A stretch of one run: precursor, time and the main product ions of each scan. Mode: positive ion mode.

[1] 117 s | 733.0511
(131.0003 | 0.305);
(149.0115 | 0.233);
(167.0214 | 0.438);
(377.0147 | 0.340);
(602.0236 | 0.122);
(622.0308 | 1.000);
(623.0416 | 0.124);
(677.9803 | 0.090)

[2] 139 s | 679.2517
(243.0998 | 0.031);
(337.0442 | 0.025);
(337.1062 | 0.507);
(338.1113 | 0.109);
(365.1364 | 1.000);
(366.1393 | 0.219);
(367.1416 | 0.030)

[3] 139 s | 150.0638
(77.0390 | 0.272);
(95.0492 | 0.318);
(97.0068 | 0.045);
(105.0349 | 1.000);
(106.0388 | 0.103)

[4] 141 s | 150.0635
(77.0392 | 0.246);
(95.0496 | 0.233);
(99.0034 | 0.046);
(105.0345 | 1.000);
(106.0466 | 0.042);
(150.0619 | 0.033)

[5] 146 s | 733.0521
(131.0027 | 0.319);
(149.0126 | 0.573);
(167.0237 | 0.264);
(377.0197 | 0.470);
(386.0300 | 0.147);
(622.0335 | 1.000);
(623.0320 | 0.246);
(644.0026 | 0.130)

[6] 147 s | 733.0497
(131.0020 | 0.142);
(149.0127 | 0.260);
(167.0217 | 0.219);
(376.4269 | 0.066);
(377.0168 | 0.202);
(386.0263 | 0.079);
(397.0255 | 0.068);
(602.0255 | 0.150);
(622.0312 | 1.000);
(623.0316 | 0.096)

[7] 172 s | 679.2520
(337.1053 | 0.492);
(338.1077 | 0.076);
(365.0761 | 0.029);
(365.1374 | 1.000);
(366.1411 | 0.205);
(367.1406 | 0.031);
(622.0237 | 0.020)

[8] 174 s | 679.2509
(337.1058 | 0.420);
(338.1090 | 0.079);
(365.1372 | 1.000);
(366.1420 | 0.188);
(622.0270 | 0.025)

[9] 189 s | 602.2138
(116.0681 | 0.025);
(149.0596 | 0.027);
(167.0713 | 0.053);
(249.1129 | 1.000);
(250.1144 | 0.168);
(251.1236 | 0.043);
(261.1076 | 0.034);
(285.0632 | 0.032);
(337.1053 | 0.025);
(365.1333 | 0.034);
(409.0505 | 0.023)

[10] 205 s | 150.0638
(77.0390 | 0.222);
(95.0492 | 0.470);
(105.0355 | 1.000);
(106.0438 | 0.048)

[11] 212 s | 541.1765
(227.0590 | 0.089);
(245.0714 | 0.543);
(246.0748 | 0.103);
(263.0807 | 1.000);
(264.0851 | 0.080);
(281.0918 | 0.087);
(337.1030 | 0.086);
(351.1735 | 0.042);
(371.0826 | 0.149);
(389.0954 | 0.139);
(419.1345 | 0.098);
(471.1185 | 0.061);
(541.1764 | 0.467)

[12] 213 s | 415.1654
(171.0337 | 0.025);
(189.0435 | 0.059);
(209.0494 | 0.095);
(227.0596 | 0.262);
(228.0638 | 0.044);
(245.0702 | 0.984);
(246.0735 | 0.102);
(263.0816 | 1.000);
(264.0833 | 0.096);
(281.0920 | 0.076);
(286.0960 | 0.021);
(415.1659 | 0.055)

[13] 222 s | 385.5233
(105.0339 | 0.889);
(106.0374 | 0.067);
(149.0602 | 0.498);
(160.9903 | 0.078);
(163.0254 | 0.047);
(179.0022 | 0.186);
(181.0414 | 0.075);
(197.0125 | 0.303);
(214.9993 | 0.055);
(215.0243 | 0.589);
(230.0726 | 0.089);
(239.0017 | 0.049);
(267.0561 | 0.388);
(268.0598 | 0.133);
(282.0850 | 1.000);
(285.0664 | 0.666);
(286.0652 | 0.055);
(295.0500 | 0.054);
(313.0609 | 0.077);
(371.0871 | 0.097)

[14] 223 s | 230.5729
(77.0390 | 0.045);
(95.0495 | 0.139);
(100.9912 | 0.039);
(105.0342 | 0.996);
(106.0371 | 0.119);
(117.0009 | 0.024);
(145.0182 | 0.020);
(149.0604 | 0.545);
(150.0635 | 0.078);
(160.9916 | 0.168);
(163.0289 | 0.055);
(179.0024 | 0.350);
(180.0058 | 0.024);
(181.0373 | 0.048);
(197.0127 | 0.660);
(198.0161 | 0.055);
(215.0239 | 1.000);
(216.0272 | 0.084)

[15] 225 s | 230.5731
(77.0391 | 0.049);
(95.0493 | 0.102);
(105.0344 | 1.000);
(106.0376 | 0.141);
(145.0178 | 0.021);
(149.0241 | 0.022);
(149.0610 | 0.483);
(150.0627 | 0.065);
(160.9911 | 0.103);
(163.0276 | 0.029);
(179.0004 | 0.165);
(181.0402 | 0.037);
(197.0129 | 0.397);
(215.0244 | 0.536);
(216.0280 | 0.040)

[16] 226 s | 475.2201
(130.0659 | 0.151);
(146.0601 | 0.069);
(149.0610 | 0.048);
(151.0389 | 0.029);
(159.0930 | 0.030);
(183.0936 | 0.240);
(184.0759 | 0.444);
(185.0802 | 0.083);
(188.0697 | 0.052);
(211.0880 | 0.031);
(215.0230 | 0.035);
(229.0976 | 1.000);
(230.1001 | 0.144);
(233.0799 | 0.037);
(237.0922 | 0.024);
(257.0954 | 0.036);
(263.1290 | 0.029);
(265.1359 | 0.022);
(267.1599 | 0.047);
(279.1394 | 0.076);
(285.0724 | 0.033);
(297.1538 | 0.066)

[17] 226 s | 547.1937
(233.0795 | 0.141);
(234.0854 | 0.024);
(337.1060 | 1.000);
(338.1097 | 0.209)

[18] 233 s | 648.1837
(333.0645 | 0.592);
(334.0673 | 0.102);
(335.0628 | 0.068);
(335.1858 | 0.031);
(337.1062 | 1.000);
(338.1103 | 0.165);
(339.1123 | 0.026)

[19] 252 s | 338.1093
(131.0028 | 0.483);
(151.0076 | 0.347);
(167.0215 | 0.295);
(197.0136 | 0.278);
(215.0243 | 0.347);
(338.1111 | 1.000)

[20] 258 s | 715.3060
(126.0557 | 0.361);
(127.0400 | 0.057);
(138.0562 | 0.100);
(145.0477 | 0.098);
(147.1182 | 0.050);
(168.0661 | 0.071);
(186.0784 | 0.102);
(193.1216 | 0.202);
(194.1290 | 0.046);
(204.0875 | 1.000);
(205.0903 | 0.038);
(211.1360 | 0.139);
(229.1462 | 0.054);
(337.1059 | 0.045);
(355.1827 | 0.061);
(373.1919 | 0.044);
(399.0668 | 0.053);
(462.2699 | 0.043);
(480.2780 | 0.044);
(622.0402 | 0.046)

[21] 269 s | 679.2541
(243.0966 | 0.025);
(337.1065 | 0.594);
(338.1108 | 0.093);
(365.1385 | 1.000);
(366.1416 | 0.176);
(367.1441 | 0.046)

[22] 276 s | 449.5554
(149.0138 | 0.086);
(149.0600 | 0.094);
(179.0020 | 0.144);
(197.0138 | 0.124);
(215.0244 | 0.212);
(247.0876 | 0.096);
(261.1079 | 0.060);
(295.0871 | 0.073);
(313.0992 | 0.053);
(407.0623 | 0.075);
(447.2948 | 1.000)

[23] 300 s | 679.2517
(247.0881 | 0.024);
(337.1061 | 0.590);
(338.1087 | 0.089);
(365.1375 | 1.000);
(366.1415 | 0.256);
(367.1182 | 0.027);
(367.1454 | 0.035);
(391.0882 | 0.022)

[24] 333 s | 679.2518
(337.1064 | 0.539);
(338.1097 | 0.146);
(339.1139 | 0.028);
(365.0661 | 0.023);
(365.1382 | 1.000);
(366.1398 | 0.260);
(367.1454 | 0.037)

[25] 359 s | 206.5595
(56.9680 | 0.050);
(77.0395 | 0.105);
(95.0502 | 0.293);
(105.0347 | 1.000);
(117.0039 | 0.055);
(150.9846 | 0.246);
(160.9897 | 0.193);
(168.9965 | 0.139);
(179.0025 | 0.384);
(197.0135 | 0.962);
(198.0177 | 0.084)

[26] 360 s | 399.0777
(105.0338 | 0.289);
(149.0610 | 1.000);
(150.0651 | 0.052);
(160.9914 | 0.087);
(179.0030 | 0.183);
(180.0069 | 0.046);
(197.0155 | 0.505);
(198.0178 | 0.050);
(215.0248 | 0.847);
(216.0289 | 0.058);
(223.0332 | 0.048);
(233.0298 | 0.057);
(267.0572 | 0.135);
(285.0652 | 0.161);
(295.0508 | 0.066);
(371.0826 | 0.092);
(379.3265 | 0.053);
(389.0964 | 0.142);
(399.0775 | 0.266)

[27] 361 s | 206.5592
(77.0402 | 0.145);
(95.0500 | 0.295);
(96.0562 | 0.043);
(105.0347 | 1.000);
(106.0377 | 0.064);
(116.9989 | 0.050);
(150.9852 | 0.107);
(160.9928 | 0.247);
(168.9984 | 0.100);
(179.0040 | 0.432);
(184.0068 | 0.044);
(197.0140 | 0.919);
(198.0186 | 0.091)

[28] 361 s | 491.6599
(105.0342 | 0.395);
(106.0378 | 0.032);
(149.0610 | 0.609);
(150.0641 | 0.065);
(179.0033 | 0.035);
(197.0141 | 0.069);
(215.0246 | 0.111);
(267.0563 | 0.061);
(273.0799 | 0.030);
(285.0669 | 0.091);
(334.0998 | 1.000);
(335.1023 | 0.118);
(336.0982 | 0.021);
(345.0667 | 0.035);
(371.0835 | 0.128);
(372.0864 | 0.027);
(389.0945 | 0.094);
(475.1103 | 0.287);
(476.1137 | 0.079)

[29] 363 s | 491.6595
(105.0343 | 0.422);
(106.0376 | 0.030);
(149.0610 | 0.652);
(150.0644 | 0.069);
(179.0027 | 0.037);
(197.0142 | 0.072);
(215.0247 | 0.122);
(267.0559 | 0.065);
(273.0810 | 0.024);
(285.0670 | 0.098);
(334.0995 | 1.000);
(335.1025 | 0.126);
(336.0970 | 0.025);
(345.0679 | 0.036);
(371.0829 | 0.122);
(372.0860 | 0.030);
(389.0933 | 0.088);
(390.0970 | 0.021);
(475.1101 | 0.287);
(476.1125 | 0.081)

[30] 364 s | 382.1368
(105.0335 | 0.159);
(149.0622 | 0.348);
(179.0037 | 0.045);
(197.0140 | 0.068);
(215.0242 | 0.205);
(267.0485 | 0.045);
(334.0984 | 0.089);
(382.1396 | 1.000)

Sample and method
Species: Homo sapiens
Mass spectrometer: maXis
Preparation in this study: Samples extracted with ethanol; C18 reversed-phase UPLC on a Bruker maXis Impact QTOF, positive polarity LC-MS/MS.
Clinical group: healthy late preterm infant
Material: feces
Method: C18 RP-UPLC maXis Impact positive mode
